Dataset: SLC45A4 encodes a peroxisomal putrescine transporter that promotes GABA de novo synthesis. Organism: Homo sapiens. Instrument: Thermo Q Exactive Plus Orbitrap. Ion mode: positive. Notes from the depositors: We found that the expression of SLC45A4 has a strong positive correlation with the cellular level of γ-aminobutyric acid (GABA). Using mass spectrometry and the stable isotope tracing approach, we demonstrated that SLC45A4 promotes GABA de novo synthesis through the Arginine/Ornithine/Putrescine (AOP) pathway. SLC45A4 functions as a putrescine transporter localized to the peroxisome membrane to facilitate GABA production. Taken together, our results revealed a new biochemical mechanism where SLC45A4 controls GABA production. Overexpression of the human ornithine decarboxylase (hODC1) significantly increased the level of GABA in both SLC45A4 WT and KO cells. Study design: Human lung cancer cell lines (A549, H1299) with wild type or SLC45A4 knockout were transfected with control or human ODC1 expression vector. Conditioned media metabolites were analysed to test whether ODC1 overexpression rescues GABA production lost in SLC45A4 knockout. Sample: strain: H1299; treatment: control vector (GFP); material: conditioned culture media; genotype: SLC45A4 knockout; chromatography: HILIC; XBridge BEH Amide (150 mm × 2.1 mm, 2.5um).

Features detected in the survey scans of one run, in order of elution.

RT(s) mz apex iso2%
86 261.131 1.5e5 -
86 210.019 1.2e5 -
86 245.100 1.1e5 -
86 154.005 1.1e5 -
86 297.991 1.0e5 -
86 180.102 9.4e4 -
86 452.278 8.2e4 -
86 323.040 7.0e4 -
86 158.996 6.9e4 -
86 322.213 6.2e4 -
86 173.129 6.1e4 -
86 177.143 5.9e4 -
86 615.941 5.8e4 -
86 289.126 5.6e4 -
86 138.055 4.7e4 -
86 187.058 4.3e4 -
86 279.920 6.2e4 -
86 300.646 5.8e4 -
86 204.016 4.6e4 -
86 185.021 2.2e5 -
86 201.026 1.4e5 -
86 98.975 8.5e4 -
86 270.040 7.6e4 -
86 224.128 7.6e4 -
86 202.056 5.4e4 -
86 111.067 5.3e4 -
87 166.055 1.6e5 -
87 231.084 1.5e5 -
87 201.073 9.2e4 -
87 319.137 8.4e4 -
87 146.019 8.0e4 -
87 451.289 7.9e4 -
87 446.260 6.6e4 -
87 305.157 6.4e4 -
87 377.233 6.0e4 -
87 569.333 5.2e4 -
87 185.046 5.1e4 -
87 591.347 4.5e4 -
87 332.991 4.4e4 -
87 402.234 1.0e5 -
87 518.819 9.2e4 -
87 339.018 8.3e4 -
87 474.793 5.6e4 -
87 178.994 5.5e4 -
87 407.262 5.3e4 -
87 291.640 4.6e4 -
87 230.140 4.4e4 -
87 472.276 4.3e4 -
87 262.982 2.3e5 -
87 280.954 1.8e5 -
87 239.978 1.5e5 -
87 124.024 1.5e5 -
87 158.013 1.5e5 -
87 496.806 8.1e4 -
87 610.932 8.0e4 -
87 318.264 5.2e4 -
87 282.155 5.2e4 -
87 75.100 4.7e4 -
87 73.029 4.5e4 -
87 736.432 4.4e4 -
87 120.056 4.3e4 -
88 218.034 1.5e5 -
88 106.087 1.3e5 -
88 229.013 7.7e4 -
88 473.301 7.0e4 -
88 186.043 6.0e4 -
88 169.127 5.3e4 -
88 197.122 5.0e4 -
88 155.118 4.7e4 -
88 282.933 4.6e4 -
88 151.197 4.4e4 -
88 270.155 1.7e5 -
88 260.044 1.5e5 -
88 256.024 1.1e5 -
88 692.407 6.7e4 -
88 652.412 6.6e4 -
88 253.128 6.6e4 -
88 235.118 5.7e4 -
88 134.118 5.3e4 -
88 525.307 5.1e4 -
88 195.032 4.8e4 -
88 490.286 4.3e4 -
88 157.170 1.1e5 -
88 234.170 6.4e4 -
88 112.112 5.5e4 -
89 152.203 1.5e5 -
89 105.043 1.4e5 -
89 128.954 1.0e5 -
89 223.008 7.2e4 -
89 214.998 5.3e4 -
89 143.995 4.2e4 -
89 102.055 1.8e5 -
89 250.995 1.3e5 -
89 144.102 8.9e4 -
89 429.275 6.3e4 -
89 298.186 5.2e4 -
89 96.056 5.1e4 -
89 161.165 5.0e4 -
89 152.071 4.9e4 -
89 158.118 4.7e4 -
89 139.087 4.3e4 -
89 240.066 4.3e4 -
89 133.983 2.0e5 -
89 314.181 2.0e5 -
89 520.333 1.3e5 -
89 564.360 1.2e5 -
89 608.386 9.9e4 -
89 648.380 8.3e4 -
89 430.265 7.0e4 -
89 186.996 6.7e4 -
89 253.175 5.4e4 -
89 516.302 5.3e4 -
90 432.281 2.3e5 -
90 476.307 1.7e5 -
90 358.207 1.5e5 -
90 560.328 7.2e4 -
90 345.232 7.1e4 -
90 97.992 4.9e4 -
90 604.354 8.2e4 -
90 389.258 6.4e4 -
90 147.169 4.9e4 -
90 291.972 5.9e4 -
90 172.058 5.6e4 -
90 174.082 4.4e4 -
91 75.045 1.1e5 -
91 127.123 7.2e4 -
91 253.045 4.4e4 -
91 107.071 4.7e4 -
92 177.038 5.3e4 -
92 723.513 5.5e4 -
92 121.040 4.3e4 -
92 219.110 1.6e5 -
92 90.092 9.5e4 -
93 309.218 6.1e4 -
93 116.071 6.1e4 -
93 647.459 5.6e4 -
93 224.980 4.3e4 -
94 256.014 1.2e5 -
94 591.938 7.9e4 -
94 547.320 4.4e4 -
95 385.278 4.7e4 -
96 193.108 5.1e4 -
96 595.915 4.2e4 -
97 162.907 1.6e5 -
97 117.030 5.0e4 -
100 526.911 4.3e4 -
100 557.916 1.8e5 -
100 610.931 9.8e4 -
100 574.938 9.8e4 -
100 616.942 6.2e4 -
101 668.822 8.0e4 -
101 685.849 4.9e4 -
101 203.934 6.8e4 -
101 612.960 6.3e4 -
101 587.928 5.0e4 -
102 74.061 7.5e4 -
102 401.207 1.5e5 -
102 573.912 1.4e5 -
102 617.887 9.1e4 -
102 175.097 5.0e4 -
102 167.118 4.4e4 -
102 596.915 4.3e4 -
102 550.915 2.0e5 -
102 612.940 2.0e5 -
102 567.942 1.8e5 -
102 478.860 1.5e5 -
102 540.890 1.5e5 -
102 586.964 1.5e5 -
102 589.961 1.5e5 -
102 593.938 1.4e5 -
102 574.913 9.5e4 -
102 512.896 8.9e4 -
102 586.932 8.2e4 -
102 577.872 7.8e4 -
102 556.886 7.7e4 -
102 509.884 7.2e4 -
102 600.922 5.9e4 -
102 583.933 5.9e4 -
103 247.885 4.9e4 -
103 342.239 5.2e4 -
104 533.888 5.5e4 -
104 591.887 8.7e4 -
104 495.869 6.5e4 -
104 657.944 6.2e4 -
104 583.896 4.4e4 -
107 205.143 4.7e4 -
110 338.108 4.7e4 -
111 368.265 4.4e4 -
111 269.016 1.3e5 -
111 242.100 6.0e4 -
111 249.050 2.1e5 -
111 254.005 1.6e5 -
111 163.983 4.2e4 -
112 233.005 5.0e4 -
113 595.935 1.5e5 -
113 264.061 1.2e5 -
113 540.890 5.4e4 -
113 536.886 5.1e4 -
113 574.913 4.3e4 -
113 337.105 2.3e5 -
113 365.136 2.0e5 -
113 261.110 1.8e5 -
113 573.936 1.5e5 -
113 550.915 6.4e4 -
113 252.181 6.1e4 -
113 612.942 5.4e4 -
113 424.363 4.3e4 -
113 247.034 1.3e5 -
113 230.989 1.1e5 -
113 232.023 9.0e4 -
113 316.321 5.5e4 -
113 478.860 5.1e4 -
113 595.913 5.0e4 -
113 452.395 4.3e4 -
114 259.154 2.0e5 -
114 281.171 1.5e5 -
114 270.074 8.1e4 -
114 239.089 7.3e4 -
114 164.079 7.2e4 -
114 438.379 7.0e4 -
114 394.353 6.9e4 -
114 488.395 6.0e4 -
114 399.178 5.5e4 -
114 326.217 5.4e4 -
114 302.196 4.9e4 -
114 386.094 4.6e4 -
114 393.298 4.3e4 -
114 324.202 4.2e4 -
114 384.208 2.0e5 -
114 402.117 1.1e5 -
114 194.154 1.1e5 -
114 252.189 7.5e4 -
114 301.056 4.9e4 -
114 308.280 1.4e5 -
114 368.425 1.1e5 -
114 238.180 8.0e4 -
114 278.132 7.4e4 -
114 350.327 6.7e4 -
114 291.253 5.6e4 -
114 264.253 4.5e4 -
115 296.100 1.5e5 -
115 287.100 1.4e5 -
115 299.110 1.2e5 -
115 210.041 6.6e4 -
115 292.055 4.7e4 -
116 115.095 5.2e4 -
116 268.212 4.9e4 -
116 363.228 7.1e4 -
116 129.019 6.6e4 -
116 237.169 5.1e4 -
116 284.331 1.5e5 -
116 309.227 1.2e5 -
116 259.105 1.1e5 -
116 185.081 9.0e4 -
116 284.186 8.9e4 -
116 304.300 7.9e4 -
116 228.196 5.5e4 -
116 238.165 5.3e4 -
116 306.264 5.1e4 -
116 386.074 5.1e4 -
116 407.284 4.5e4 -
116 403.233 4.5e4 -
117 131.118 1.2e5 -
117 325.197 1.2e5 -
117 237.144 1.0e5 -
117 203.092 8.2e4 -
117 289.293 7.4e4 -
117 242.284 7.3e4 -
117 282.191 7.3e4 -
117 199.073 7.2e4 -
117 264.144 7.1e4 -
117 192.138 5.6e4 -
117 267.172 5.5e4 -
117 183.102 4.8e4 -
117 95.025 4.3e4 -
117 103.087 1.4e5 -
117 117.091 8.7e4 -
117 304.285 1.9e5 -
117 206.067 1.0e5 -
117 243.064 9.1e4 -
117 279.074 8.3e4 -
117 209.173 7.4e4 -
117 270.279 6.7e4 -
117 392.265 5.8e4 -
117 204.102 5.4e4 -
117 141.066 5.2e4 -
117 195.186 5.2e4 -
117 207.124 5.1e4 -
117 120.056 5.0e4 -
117 183.077 5.0e4 -
117 336.311 4.7e4 -
117 396.128 4.3e4 -
118 294.207 1.3e5 -
118 157.050 9.1e4 -
118 302.090 7.9e4 -
118 327.142 7.9e4 -
118 161.046 6.6e4 -
118 179.128 6.5e4 -
118 172.097 6.4e4 -
118 220.118 5.8e4 -
118 130.061 5.6e4 -
118 123.081 5.0e4 -
118 312.363 4.3e4 -
118 148.097 1.8e5 -
118 322.186 7.8e4 -
118 179.118 7.6e4 -
118 209.013 7.4e4 -
118 175.108 6.2e4 -
118 237.159 6.0e4 -
118 115.076 5.7e4 -
118 181.134 5.1e4 -
118 195.114 1.6e5 -
118 214.253 1.5e5 -
118 230.140 1.4e5 -
118 246.243 1.3e5 -
118 166.098 8.8e4 -
118 198.185 7.2e4 -
118 186.222 6.3e4 -
118 400.254 6.1e4 -
118 184.133 5.4e4 -
119 207.018 2.1e5 -
119 152.107 2.0e5 -
119 406.280 1.9e5 -
119 290.269 1.8e5 -
119 194.998 1.8e5 -
119 697.454 1.5e5 -
119 178.986 1.4e5 -
119 760.585 1.4e5 -
119 675.440 1.4e5 -
119 182.118 1.3e5 -
119 576.911 1.2e5 -
119 170.118 1.2e5 -
119 221.078 1.1e5 -
119 326.254 9.8e4 -
119 653.425 9.5e4 -
119 369.224 8.6e4 -
119 200.968 7.4e4 -
119 403.101 6.9e4 -
119 289.162 6.6e4 -
119 153.103 6.3e4 -
119 209.129 6.3e4 -
119 293.196 6.2e4 -
119 258.279 6.1e4 -
119 195.149 6.0e4 -
119 300.290 6.0e4 -
119 138.066 5.3e4 -
119 504.338 2.0e5 -
119 335.106 2.0e5 -
119 200.201 2.0e5 -
119 237.196 1.8e5 -
119 719.466 1.8e5 -
119 139.123 1.8e5 -
119 548.364 1.7e5 -
119 460.312 1.7e5 -
119 703.575 1.6e5 -
119 741.480 1.6e5 -
119 416.286 1.5e5 -
119 226.129 1.5e5 -
119 226.034 1.5e5 -
119 636.417 1.4e5 -
119 415.278 1.4e5 -
119 763.492 1.3e5 -
119 267.180 1.2e5 -
119 393.265 1.2e5 -
119 459.304 1.2e5 -
119 272.259 1.1e5 -
119 680.443 1.1e5 -
119 296.171 1.1e5 -
119 192.123 1.1e5 -
119 223.154 1.1e5 -
119 355.233 1.0e5 -
119 481.317 1.0e5 -
119 124.076 9.8e4 -
119 785.506 9.6e4 -
119 465.286 9.3e4 -
119 631.414 8.6e4 -
119 299.149 8.4e4 -
119 372.259 8.1e4 -
119 413.250 7.7e4 -
119 312.126 7.4e4 -
119 272.295 7.4e4 -
119 156.102 7.0e4 -
119 198.149 6.8e4 -
119 209.139 6.4e4 -
119 180.982 6.3e4 -
119 141.102 6.2e4 -
119 316.176 6.0e4 -
119 282.207 5.9e4 -
119 182.139 5.6e4 -
119 241.095 5.1e4 -
119 208.935 5.0e4 -
119 245.136 4.9e4 -
119 652.412 2.4e5 -
119 472.276 2.1e5 -
119 421.260 2.1e5 -
119 692.407 2.0e5 -
119 158.190 2.0e5 -
119 219.175 1.9e5 -
119 358.207 1.9e5 -
119 160.043 1.8e5 -
